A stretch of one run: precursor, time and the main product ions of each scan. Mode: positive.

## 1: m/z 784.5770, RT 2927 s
(184.0059 100) / (185.1302 19) / (186.0866 5) /
(208.0545 6) / (482.6956 5) / (568.4096 3) /
(592.0470 4) / (599.6698 7) / (686.6898 12) /
(697.5295 14) / (725.5712 3) / (740.8787 4) /
(766.7100 13) / (769.5585 3)

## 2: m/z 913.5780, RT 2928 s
(95.0857 5) / (184.0730 39) / (271.2434 4) /
(283.0185 100) / (284.0215 27) / (285.0240 16) /
(295.2411 8) / (313.2522 23) / (341.3048 39) /
(369.2769 23) / (387.2889 5) / (630.5542 6) /
(631.5582 18) / (653.5472 20)

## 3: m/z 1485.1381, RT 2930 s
(703.6111 51) / (704.6212 23) / (705.7753 1) /
(717.6154 4) / (782.6207 77) / (783.6434 43) /
(796.7819 8) / (797.6940 5) / (885.7439 2) /
(886.7498 2) / (965.1031 10) / (965.7047 100) /
(966.6769 59) / (1426.6421 2)

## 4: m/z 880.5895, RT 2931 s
(184.0556 55) / (502.3625 34) / (600.5306 22) /
(603.7733 15) / (620.6323 14) / (781.4862 21) /
(793.5149 97) / (820.7450 38) / (821.6277 100) /
(824.4677 42) / (835.5638 19) / (838.4388 17) /
(843.4373 16) / (862.4915 36)

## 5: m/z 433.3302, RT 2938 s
(98.9842 100) / (149.0230 5) / (208.9527 22) /
(210.9499 30) / (212.9468 4) / (320.9183 6) /
(322.9162 5)

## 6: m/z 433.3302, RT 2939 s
(127.1637 16) / (187.0576 41) / (320.9106 93) /
(323.0099 83) / (346.2971 44) / (377.1613 74) /
(415.2475 100)

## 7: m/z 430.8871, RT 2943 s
(219.1953 4) / (289.0705 6) / (320.9377 6) /
(341.0948 6) / (342.0514 21) / (343.0165 100) /
(360.9630 5) / (371.1222 3) / (412.1953 5)

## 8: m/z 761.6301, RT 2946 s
(184.0389 100) / (185.0564 11) / (441.3545 2) /
(496.4207 2) / (575.6064 2) / (576.6833 13) /
(620.6075 3) / (663.4976 3) / (701.2300 2) /
(702.7155 2) / (703.6854 3) / (718.7375 2) /
(743.7035 8) / (744.7646 2)

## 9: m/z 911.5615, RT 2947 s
(264.9681 1) / (282.9710 44) / (341.2922 1) /
(627.3958 2) / (629.6111 20) / (651.5867 100) /
(652.5720 1) / (669.5946 4)

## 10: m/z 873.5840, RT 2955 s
(115.1087 4) / (124.9998 6) / (151.8210 4) /
(153.1780 4) / (184.0729 100) / (185.0770 11) /
(283.0183 53) / (284.0255 6) / (319.9175 4) /
(323.2386 4) / (591.5226 6) / (675.5506 4) /
(733.5601 4) / (873.5729 7)

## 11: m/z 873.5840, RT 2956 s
(184.0053 10) / (282.9995 48) / (285.0493 12) /
(549.6466 11) / (589.4879 27) / (590.6338 20) /
(591.6238 99) / (613.6368 100) / (631.5216 10) /
(688.5471 16) / (772.6616 16) / (786.5276 33) /
(813.6798 10) / (855.7047 40)

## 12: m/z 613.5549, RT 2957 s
(157.1344 8) / (185.2207 7) / (197.1791 10) /
(203.1285 45) / (213.1984 10) / (241.2281 8) /
(253.2537 11) / (269.2624 100) / (271.3103 23) /
(287.3321 26) / (327.2662 16) / (343.3401 12) /
(381.4229 8) / (557.4013 49)

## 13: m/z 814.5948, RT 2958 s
(184.0135 11) / (329.7878 7) / (475.3576 15) /
(503.3128 12) / (520.6630 13) / (530.4255 10) /
(631.4509 14) / (702.5920 11) / (716.5752 100) /
(729.6299 26) / (755.6007 38) / (787.6705 8) /
(796.7305 57) / (797.6448 12)

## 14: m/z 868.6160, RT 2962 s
(207.9943 20) / (543.4827 17) / (603.6714 20) /
(604.7606 15) / (650.4929 15) / (682.5972 18) /
(683.6007 16) / (685.5554 100) / (705.6135 15) /
(740.4615 14) / (770.5354 38) / (781.6333 41) /
(808.6421 15) / (850.9592 35)

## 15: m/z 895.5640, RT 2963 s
(264.9473 2) / (282.9562 38) / (429.2939 3) /
(609.3718 1) / (613.5850 100) / (635.5548 80) /
(653.5820 12) / (715.5594 1) / (877.5908 1) /
(895.5592 8)

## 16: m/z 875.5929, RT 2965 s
(120.9659 10) / (174.0744 6) / (184.0729 100) /
(185.0767 14) / (222.0128 31) / (225.8720 5) /
(322.1044 6) / (351.9047 7) / (463.1020 6) /
(625.2816 6) / (676.4643 7) / (690.4571 30) /
(726.4409 6) / (784.3735 6)

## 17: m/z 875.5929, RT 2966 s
(509.4828 23) / (570.7466 15) / (615.1245 14) /
(615.7755 13) / (690.6223 100) / (788.5505 61) /
(790.3368 19) / (815.5170 40) / (817.6510 14) /
(831.6097 21) / (839.6396 21) / (856.9707 22) /
(857.7670 39) / (858.4746 22)

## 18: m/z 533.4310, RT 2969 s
(194.8984 21) / (227.1232 31) / (255.2359 45) /
(313.2744 22) / (356.3313 24) / (393.4088 50) /
(401.1714 20) / (451.2464 20) / (475.3438 52) /
(481.0052 31) / (487.3275 17) / (515.3432 100) /
(516.0455 48) / (525.1683 18)

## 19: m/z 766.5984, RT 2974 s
(184.0374 7) / (339.3007 2) / (526.4027 2) /
(583.5002 25) / (623.5608 4) / (624.6025 9) /
(625.5719 56) / (668.5424 37) / (684.2979 4) /
(707.5187 100) / (708.6219 7) / (748.3735 4) /
(749.5911 4) / (766.6046 33)

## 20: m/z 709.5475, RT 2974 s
(124.9997 3) / (184.0731 100) / (185.0768 36) /
(186.0774 30) / (187.0810 4)

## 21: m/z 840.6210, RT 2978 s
(184.0742 47) / (584.3768 9) / (647.8903 8) /
(654.6688 15) / (655.6589 63) / (657.5405 16) /
(686.5308 7) / (742.5793 9) / (779.2247 13) /
(780.5562 19) / (781.5961 100) / (804.6741 7) /
(822.5754 35) / (823.6860 13)

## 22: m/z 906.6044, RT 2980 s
(184.0601 14) / (429.0032 18) / (502.4865 15) /
(641.6005 17) / (646.6641 12) / (676.6507 17) /
(728.5818 15) / (816.6881 12) / (820.6698 11) /
(846.5741 79) / (847.6932 100) / (848.6385 34) /
(869.8119 14) / (888.6587 89)

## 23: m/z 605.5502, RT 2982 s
(239.2417 6) / (247.2795 2) / (265.1719 9) /
(266.2463 2) / (267.2513 4) / (275.2470 2) /
(293.2287 16) / (294.3257 1) / (321.2837 3) /
(349.3544 5) / (530.5432 1) / (531.6858 6) /
(549.5375 1) / (605.5538 100)

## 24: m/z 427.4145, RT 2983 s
(111.0823 13) / (125.1679 10) / (128.8778 15) /
(153.1496 6) / (195.2408 5) / (209.2071 6) /
(239.1701 7) / (269.1564 100) / (287.2639 16) /
(315.3091 7) / (369.2185 7) / (391.3736 6) /
(409.4542 18) / (410.3757 6)

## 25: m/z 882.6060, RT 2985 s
(286.2094 22) / (329.2374 20) / (410.3139 35) /
(504.4366 39) / (669.3093 26) / (699.7119 24) /
(704.9570 36) / (771.8188 38) / (795.6117 100) /
(796.4438 28) / (822.5020 23) / (824.6144 31) /
(851.5128 19) / (876.5481 40)

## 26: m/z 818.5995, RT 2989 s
(184.1405 45) / (240.0885 44) / (258.0544 78) /
(349.1811 36) / (393.1774 30) / (499.9676 12) /
(520.6273 35) / (552.3993 31) / (561.5140 35) /
(759.4459 76) / (800.8591 100) / (801.4850 25)

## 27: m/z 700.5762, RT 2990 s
(90.0599 1) / (184.0728 35) / (247.2438 1) /
(252.2680 9) / (256.2639 2) / (264.2679 100) /
(282.2783 13) / (487.8093 1) / (490.5006 2) /
(502.4937 3) / (504.5068 2) / (520.5070 8) /
(618.1810 1) / (641.4558 1)

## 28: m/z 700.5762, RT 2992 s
(184.0160 2) / (502.8378 2) / (520.5472 18) /
(538.4971 12) / (641.3841 4) / (642.6918 1) /
(656.6082 1) / (682.5958 100) / (683.4039 4)

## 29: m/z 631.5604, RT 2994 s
(271.2610 5) / (272.2556 8) / (273.1848 4) /
(293.2544 3) / (321.3637 2) / (341.2363 53) /
(342.3289 100) / (343.2821 63) / (346.2694 4) /
(347.3451 4) / (349.3219 4) / (389.3025 3) /
(557.5616 3) / (613.5304 2)

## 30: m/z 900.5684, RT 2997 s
(283.0069 42) / (292.2573 13) / (576.7004 11) /
(618.6051 49) / (639.8777 12) / (640.6544 100) /
(746.5502 12) / (810.4664 12) / (840.6226 19) /
(863.8079 10) / (868.4430 10) / (881.9054 44) /
(882.9214 17) / (885.1975 11)

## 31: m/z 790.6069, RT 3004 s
(184.0772 100) / (360.2350 5) / (430.4258 6) /
(478.4322 7) / (480.4477 9) / (507.4717 6) /
(536.5262 6) / (552.5709 6) / (607.6222 3) /
(619.1978 5) / (692.6331 83) / (731.6033 26) /
(755.3740 3) / (772.8313 20)

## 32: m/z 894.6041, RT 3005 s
(390.3065 40) / (523.8885 24) / (525.4030 19) /
(631.7769 25) / (637.7701 30) / (699.3047 27) /
(711.6479 41) / (734.4834 30) / (796.7159 40) /
(806.5171 28) / (833.5725 27) / (834.3951 70) /
(876.2260 50) / (876.9456 100)

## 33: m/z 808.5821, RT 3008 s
(184.0088 100) / (185.1504 8) / (412.2146 2) /
(484.2255 3) / (630.7664 1) / (693.5392 1) /
(707.5605 3) / (710.9674 2) / (749.5167 2) /
(763.5818 3)

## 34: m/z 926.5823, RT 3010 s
(283.0565 6) / (383.2625 18) / (387.2957 5) /
(599.4366 4) / (644.5911 4) / (666.4520 100) /
(684.7148 4) / (732.6442 43) / (765.5219 7) /
(787.6155 5) / (801.5212 5) / (813.4189 5) /
(868.8414 4) / (908.7225 18)

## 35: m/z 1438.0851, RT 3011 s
(704.8427 2) / (705.7694 3) / (706.5861 88) /
(707.5991 2) / (720.6861 15) / (732.5674 100) /
(733.4277 3) / (734.3138 2) / (746.6178 17) /
(889.7294 6) / (915.7211 9) / (916.5560 1) /
(917.6776 2) / (1379.1646 5)

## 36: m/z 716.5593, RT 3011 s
(183.9778 100) / (185.0087 2) / (503.2040 2) /
(553.5490 2) / (554.5687 4) / (657.6097 2) /
(697.6442 3) / (698.7030 8) / (699.7258 1)

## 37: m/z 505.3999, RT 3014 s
(207.2413 10) / (221.1499 6) / (256.0492 16) /
(265.2758 7) / (267.2206 100) / (282.0120 5) /
(350.9258 6) / (416.7506 9) / (463.2489 6) /
(464.3352 6) / (487.4167 34)

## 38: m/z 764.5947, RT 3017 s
(183.9549 69) / (480.3134 3) / (524.3214 5) /
(577.4488 2) / (578.5568 2) / (579.5016 12) /
(623.5461 100) / (624.3784 2) / (666.4862 79) /
(667.3118 3) / (703.5228 2) / (705.6504 4) /
(706.6033 12) / (746.6838 6)

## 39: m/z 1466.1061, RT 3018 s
(732.7018 93) / (733.6339 100) / (734.5842 23) /
(746.6486 14) / (747.6435 15) / (748.6939 4) /
(817.7942 1) / (818.7180 2) / (856.6255 1) /
(915.7102 4) / (916.6993 8) / (917.7500 2) /
(1406.1569 4) / (1407.1985 2)

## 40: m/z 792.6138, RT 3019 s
(184.0037 58) / (262.2622 6) / (385.3035 8) /
(605.7335 7) / (606.7012 7) / (607.6774 24) /
(609.6017 19) / (612.7498 15) / (651.5344 17) /
(694.5063 25) / (733.4893 100) / (734.6042 22) /
(754.5283 4) / (774.5555 12)

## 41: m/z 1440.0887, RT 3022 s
(706.5880 77) / (707.5772 82) / (708.5876 24) /
(720.5847 9) / (721.6226 14) / (732.6162 72) /
(733.6040 100) / (734.5830 31) / (746.6029 11) /
(747.6052 14) / (890.6857 7) / (915.6901 8) /
(916.6791 18) / (917.6364 13)

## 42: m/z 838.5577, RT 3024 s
(477.5355 31) / (637.6981 24) / (653.4347 58) /
(655.3910 61) / (690.7206 20) / (737.6859 16) /
(751.6267 9) / (766.3375 22) / (779.6638 98) /
(782.5914 9) / (820.6749 100)

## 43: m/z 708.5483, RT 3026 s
(124.9998 2) / (184.0730 100) / (185.0767 27) /
(186.0774 15)

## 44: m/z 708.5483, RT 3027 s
(165.9930 1) / (183.9943 100) / (184.9679 39) /
(185.9674 25) / (656.8246 1) / (690.5668 4) /
(691.5217 5)

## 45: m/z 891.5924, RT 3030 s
(283.2936 23) / (300.0067 22) / (459.4436 23) /
(603.2869 32) / (629.3057 27) / (631.9139 37) /
(674.4725 32) / (804.5685 40) / (813.6456 34) /
(831.4917 100) / (835.8240 33) / (873.7041 74) /
(874.7373 94) / (880.5834 27)

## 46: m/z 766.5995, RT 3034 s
(184.0192 100) / (186.0969 2) / (525.3430 4) /
(526.3815 1) / (583.6245 4) / (625.5688 4) /
(668.5010 20) / (669.5328 1) / (707.4749 17) /
(708.6025 2) / (748.3301 4) / (749.5154 5)

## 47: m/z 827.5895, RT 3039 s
(184.0731 12) / (305.8581 18) / (478.4529 16) /
(507.1131 18) / (527.2706 84) / (566.6083 25) /
(709.8171 17) / (724.3639 9) / (725.6680 12) /
(767.6831 100) / (768.4421 32) / (784.2335 28) /
(809.7469 60) / (810.8519 23)

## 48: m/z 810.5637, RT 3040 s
(183.9604 100) / (185.1513 18) / (207.9679 97) /
(537.4315 34) / (544.4530 17) / (603.6472 47) /
(611.6409 79) / (625.6323 52) / (668.3562 16) /
(691.5857 20) / (712.6404 54) / (723.5364 76) /
(751.6007 48) / (792.6028 29)

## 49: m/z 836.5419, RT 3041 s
(184.0071 34) / (186.0405 13) / (208.0169 17) /
(262.1723 11) / (549.7262 39) / (550.4635 16) /
(629.6011 42) / (651.5985 100) / (653.9401 8) /
(738.6429 19) / (749.5338 34) / (754.5435 99) /
(777.5531 28) / (818.5759 54)

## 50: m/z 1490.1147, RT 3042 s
(732.6157 95) / (733.6288 29) / (746.6415 14) /
(747.6092 5) / (758.5979 100) / (759.5986 33) /
(772.6619 15) / (773.6512 5) / (915.6962 5) /
(916.6400 2) / (941.6665 6) / (942.7657 2) /
(1431.2159 5) / (1432.2024 4)

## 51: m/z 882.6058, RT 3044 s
(184.0699 55) / (269.3200 17) / (283.1009 28) /
(473.7616 17) / (504.4370 17) / (601.9105 32) /
(638.4642 18) / (662.6212 30) / (664.2954 20) /
(669.7188 23) / (795.7198 100) / (822.7311 85) /
(823.6294 31) / (864.4810 59)

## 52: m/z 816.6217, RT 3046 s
(184.0115 90) / (422.2326 11) / (457.8659 12) /
(475.2813 16) / (551.5210 13) / (631.6818 15) /
(633.5105 11) / (646.6412 13) / (675.7401 14) /
(718.5273 78) / (756.5148 15) / (757.5511 100) /
(760.4275 32) / (798.6116 58)

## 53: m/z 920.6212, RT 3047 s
(329.0307 42) / (424.3337 21) / (696.8201 36) /
(711.6082 19) / (737.6487 42) / (808.5275 31) /
(839.1659 27) / (847.1534 20) / (861.6992 51) /
(874.6271 22) / (892.8562 22) / (902.8188 100) /
(903.7323 27) / (904.4415 23)

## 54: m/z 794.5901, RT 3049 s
(184.0410 19) / (185.0146 3) / (476.4666 1) /
(538.3923 3) / (554.4526 2) / (559.2137 1) /
(611.4586 100) / (612.8611 2) / (614.7812 1) /
(664.7169 1) / (735.5303 58) / (751.4227 1) /
(759.5170 1) / (776.8187 2)

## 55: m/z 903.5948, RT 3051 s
(299.0286 25) / (341.3008 17) / (512.0043 14) /
(545.3215 41) / (621.5000 19) / (643.7789 100) /
(665.3601 12) / (718.6140 18) / (759.8873 23) /
(837.7574 13) / (843.7494 49) / (844.6517 19) /
(885.7245 34) / (886.6252 16)

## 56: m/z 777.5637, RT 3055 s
(124.9997 4) / (170.1185 3) / (184.0728 100) /
(185.0767 14) / (191.0238 11) / (372.0591 3) /
(421.0284 3) / (587.2701 6) / (588.2839 4) /
(630.4296 3) / (636.9987 3) / (654.8837 3) /
(667.2401 17) / (668.2564 4)

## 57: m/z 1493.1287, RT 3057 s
(732.6478 55) / (733.6483 100) / (734.6376 66) /
(735.6915 17) / (746.6600 9) / (747.7696 15) /
(748.7465 12) / (758.6760 46) / (759.6659 94) /
(760.6412 81) / (761.6414 25) / (773.6823 16) /
(774.6732 13) / (1433.2776 8)

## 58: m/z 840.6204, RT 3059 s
(184.0030 19) / (228.1710 13) / (335.3001 17) /
(481.2212 32) / (557.1367 11) / (634.5856 12) /
(657.5210 25) / (699.4279 19) / (746.5093 14) /
(755.6080 18) / (758.1786 20) / (781.1721 67) /
(797.6315 15) / (822.7854 100)

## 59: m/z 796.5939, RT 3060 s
(183.9597 36) / (283.1994 3) / (338.3054 2) /
(361.3193 9) / (389.3419 2) / (611.6410 8) /
(613.3872 38) / (614.6147 2) / (655.6348 3) /
(698.5884 2) / (737.5023 100) / (738.5615 3) /
(778.6410 8) / (779.8015 3)

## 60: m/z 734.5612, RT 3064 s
(184.0490 100) / (185.0267 27) / (186.0454 13) /
(350.2669 2) / (385.3389 2) / (482.3947 3) /
(716.6790 1)

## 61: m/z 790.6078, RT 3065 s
(184.0231 48) / (339.4196 4) / (524.3340 6) /
(552.5575 2) / (605.7070 9) / (606.8861 5) /
(628.5767 2) / (649.6758 100) / (692.5688 45) /
(693.3169 2) / (730.5635 3) / (731.6400 7) /
(772.7780 4) / (773.8129 2)

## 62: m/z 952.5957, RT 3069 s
(387.2515 6) / (467.5002 6) / (610.6029 9) /
(662.2557 7) / (692.4486 100) / (693.5609 6) /
(758.6230 42) / (791.3025 8) / (862.8519 6) /
(868.7377 7) / (892.7533 7) / (895.5004 7) /
(915.5447 6) / (935.2714 19)

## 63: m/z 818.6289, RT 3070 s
(184.0700 100) / (605.6761 15) / (631.6995 14) /
(633.6479 51) / (635.5231 37) / (636.3579 12) /
(720.6162 21) / (731.6637 14) / (755.0052 10) /
(759.6200 74) / (760.6727 23) / (800.7483 82) /
(801.7820 11) / (812.7955 10)

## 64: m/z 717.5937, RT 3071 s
(184.1736 100) / (221.0611 13) / (337.3519 19) /
(378.3250 12) / (478.4712 17) / (501.3158 5) /
(508.7308 24) / (700.4279 10)

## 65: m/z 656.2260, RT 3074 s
(161.1240 4) / (207.1557 4) / (237.2217 5) /
(246.2497 4) / (266.1974 5) / (271.0979 4) /
(289.2160 7) / (329.2067 7) / (369.3861 100) /
(371.2586 22) / (383.2863 4) / (449.7111 4) /
(483.1731 6) / (600.7833 7)

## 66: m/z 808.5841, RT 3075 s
(184.0911 100) / (184.8312 8) / (372.3061 6) /
(412.2769 8) / (440.2975 6) / (525.3708 7) /
(610.7491 4) / (630.6166 5) / (646.8351 15) /
(668.5917 4) / (691.4961 5) / (710.6454 9) /
(749.8149 6) / (750.5631 6)

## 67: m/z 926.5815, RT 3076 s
(282.9908 73) / (605.6952 35) / (643.7315 22) /
(644.9497 46) / (665.6652 23) / (666.6166 91) /
(684.6421 43) / (732.5959 32) / (803.6793 64) /
(820.7141 29) / (866.7469 39) / (867.7727 27) /
(868.6776 100) / (909.8264 31)

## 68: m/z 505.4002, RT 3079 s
(184.9653 8) / (221.0568 9) / (281.2327 11) /
(283.1398 34) / (311.2878 10) / (401.0728 20) /
(402.1701 23) / (419.4053 12) / (446.2833 25) /
(473.3347 22) / (477.2634 18) / (487.6697 100) /
(495.2634 19) / (503.2624 20)

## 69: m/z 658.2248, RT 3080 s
(149.1456 26) / (233.0822 49) / (263.3007 31) /
(265.2926 66) / (293.2415 48) / (301.3730 50) /
(319.2955 94) / (320.1231 30) / (321.3602 66) /
(340.6804 63) / (369.3554 23) / (375.3691 100) /
(583.7188 23) / (639.5573 34)

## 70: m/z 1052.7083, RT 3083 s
(476.6946 53) / (498.4566 56) / (533.5693 37) /
(575.6936 100) / (698.4244 76) / (713.4530 43) /
(774.2622 32) / (780.8114 56) / (782.6625 32) /
(796.4795 70) / (807.3496 40) / (860.9403 49) /
(869.8770 55) / (1035.1226 35)

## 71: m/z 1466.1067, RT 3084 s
(706.5961 18) / (707.5896 17) / (732.6594 94) /
(733.6224 100) / (734.6014 25) / (746.6157 14) /
(747.6198 19) / (758.6141 21) / (759.6400 26) /
(760.6218 8) / (915.6727 5) / (916.6721 6) /
(942.7693 5) / (1406.0153 6)

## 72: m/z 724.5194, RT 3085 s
(360.2864 2) / (364.2722 5) / (365.3185 6) /
(366.2605 5) / (531.9365 3) / (600.0793 3) /
(600.7242 5) / (626.5527 11) / (648.8845 3) /
(665.0875 12) / (665.7083 7) / (666.6854 7) /
(706.3810 11) / (724.5104 100)

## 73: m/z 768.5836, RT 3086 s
(183.9587 100) / (184.9865 22) / (185.9834 7) /
(377.3545 1) / (482.4152 1) / (483.4184 2) /
(585.5526 2) / (627.5320 10) / (670.5348 5) /
(709.5229 30) / (710.3356 1) / (750.6440 3) /
(751.6508 2)

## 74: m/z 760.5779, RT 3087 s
(184.0252 100) / (184.9980 27) / (186.0123 10) /
(376.2490 1)

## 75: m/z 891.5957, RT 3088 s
(464.5237 33) / (607.3201 25) / (631.6838 35) /
(676.0216 48) / (745.5605 25) / (759.9451 24) /
(780.6566 31) / (793.6495 69) / (831.5009 26) /
(833.5262 38) / (848.7518 24) / (873.7153 88) /
(874.3827 100) / (883.3430 29)

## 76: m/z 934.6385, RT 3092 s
(287.1165 38) / (573.5330 12) / (652.5765 20) /
(675.5478 10) / (731.6924 10) / (755.8817 11) /
(761.8445 20) / (780.5469 15) / (781.7562 14) /
(837.7841 12) / (874.6454 48) / (875.7345 23) /
(916.8081 100) / (917.8251 28)

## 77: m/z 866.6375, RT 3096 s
(184.2292 30) / (327.0714 15) / (466.5070 15) /
(480.0215 15) / (648.9714 20) / (683.4043 91) /
(698.8759 32) / (779.6833 32) / (781.6127 49) /
(791.3405 16) / (807.6356 100) / (831.6124 23) /
(848.5488 55) / (849.5298 15)

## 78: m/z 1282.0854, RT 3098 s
(290.2986 5) / (701.1379 25) / (702.6264 8) /
(719.1727 41) / (793.6744 43) / (966.7135 29) /
(1009.6677 30) / (1098.9785 17) / (1151.5992 9) /
(1234.2761 7) / (1249.9080 17) / (1264.1776 100)

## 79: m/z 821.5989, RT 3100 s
(124.9998 5) / (184.0729 100) / (185.0764 13) /
(297.1606 3) / (317.1519 3) / (325.1586 11) /
(326.1608 8) / (327.1718 2) / (343.1653 2) /
(345.1878 2) / (637.4257 8) / (638.4277 56) /
(765.3763 3) / (766.3978 3)

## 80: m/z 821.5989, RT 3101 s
(184.0713 21) / (386.4236 4) / (565.3406 4) /
(566.4202 4) / (637.4218 17) / (638.4987 100) /
(639.4998 90) / (649.7201 3) / (710.3577 4) /
(723.6738 12) / (734.6570 5) / (762.5941 31) /
(763.5812 16) / (775.6171 5)

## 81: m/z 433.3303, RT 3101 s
(98.9842 100) / (149.0231 5) / (208.9528 23) /
(210.9496 31) / (212.9466 4) / (320.9189 6) /
(322.9152 5)

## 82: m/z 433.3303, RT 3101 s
(126.9509 14) / (210.8583 16) / (319.0800 24) /
(320.9513 100) / (324.7116 37) / (377.3210 11) /
(405.4385 52) / (421.1246 9)

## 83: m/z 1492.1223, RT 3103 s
(732.6102 74) / (733.6101 88) / (734.6188 18) /
(746.6524 11) / (747.6180 14) / (758.6145 72) /
(759.6171 100) / (760.7034 20) / (772.7335 10) /
(773.6439 15) / (916.6616 4) / (942.7509 7) /
(1432.1619 5) / (1433.1591 4)

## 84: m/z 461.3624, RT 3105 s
(289.3296 28) / (303.3105 100) / (324.1649 49) /
(403.3235 64) / (413.1447 30) / (443.4175 19)

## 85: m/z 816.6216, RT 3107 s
(184.0430 31) / (274.1730 8) / (528.6108 8) /
(548.5356 7) / (552.4737 7) / (630.6012 24) /
(631.6886 34) / (632.6809 9) / (649.6874 10) /
(675.5775 62) / (677.4779 8) / (718.6243 100) /
(757.7677 16) / (798.7861 29)

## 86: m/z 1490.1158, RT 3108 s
(730.6608 1) / (732.5946 93) / (733.4318 1) /
(746.6520 14) / (758.5986 100) / (759.7335 2) /
(772.6456 14) / (817.7069 2) / (843.7622 1) /
(915.6846 4) / (941.7274 4) / (1431.1168 4)

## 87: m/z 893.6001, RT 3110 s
(184.2255 87) / (529.4597 36) / (584.4583 30) /
(606.6272 89) / (607.6703 69) / (632.6608 65) /
(633.7325 100) / (683.2368 67) / (709.9946 50) /
(790.5546 35) / (833.9712 47) / (835.6372 86) /
(868.2511 42) / (875.7729 63)

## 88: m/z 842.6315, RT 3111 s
(184.0200 100) / (305.9354 3) / (502.5913 2) /
(503.3510 5) / (505.5150 3) / (540.6115 1) /
(558.3645 5) / (560.4436 4) / (564.6121 4) /
(586.5169 2) / (657.5770 2) / (659.5828 5) /
(815.3124 4) / (827.2598 4)

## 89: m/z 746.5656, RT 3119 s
(184.1143 29) / (424.2131 26) / (465.4800 22) /
(530.4940 19) / (621.5526 28) / (622.6791 38) /
(623.5327 100) / (646.2338 27) / (648.5829 18) /
(687.0370 20) / (688.4365 47) / (701.7269 17) /
(704.6688 23) / (727.3077 24)

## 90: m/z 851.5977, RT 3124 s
(500.2024 29) / (570.2881 21) / (591.6328 33) /
(666.6718 100) / (667.6980 32) / (706.5933 21) /
(725.7596 36) / (753.6874 82) / (791.4386 21) /
(792.7148 34) / (796.1110 23) / (829.4674 26) /
(833.7711 47) / (844.2378 30)

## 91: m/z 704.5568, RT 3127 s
(184.0982 100) / (185.0835 11) / (432.2526 4) /
(606.4703 11) / (648.6083 7)

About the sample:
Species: Homo sapiens
Instrument: LTQ Orbitrap Velos
Study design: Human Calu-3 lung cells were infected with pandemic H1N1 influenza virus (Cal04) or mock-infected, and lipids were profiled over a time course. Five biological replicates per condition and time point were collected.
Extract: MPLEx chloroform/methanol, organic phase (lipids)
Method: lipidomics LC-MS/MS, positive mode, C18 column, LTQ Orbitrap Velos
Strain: Calu-3
Material: cultured lung cells, lipid extract
Time: 0 h
Treatment: pandemic H1N1 influenza virus (Cal04)
Project: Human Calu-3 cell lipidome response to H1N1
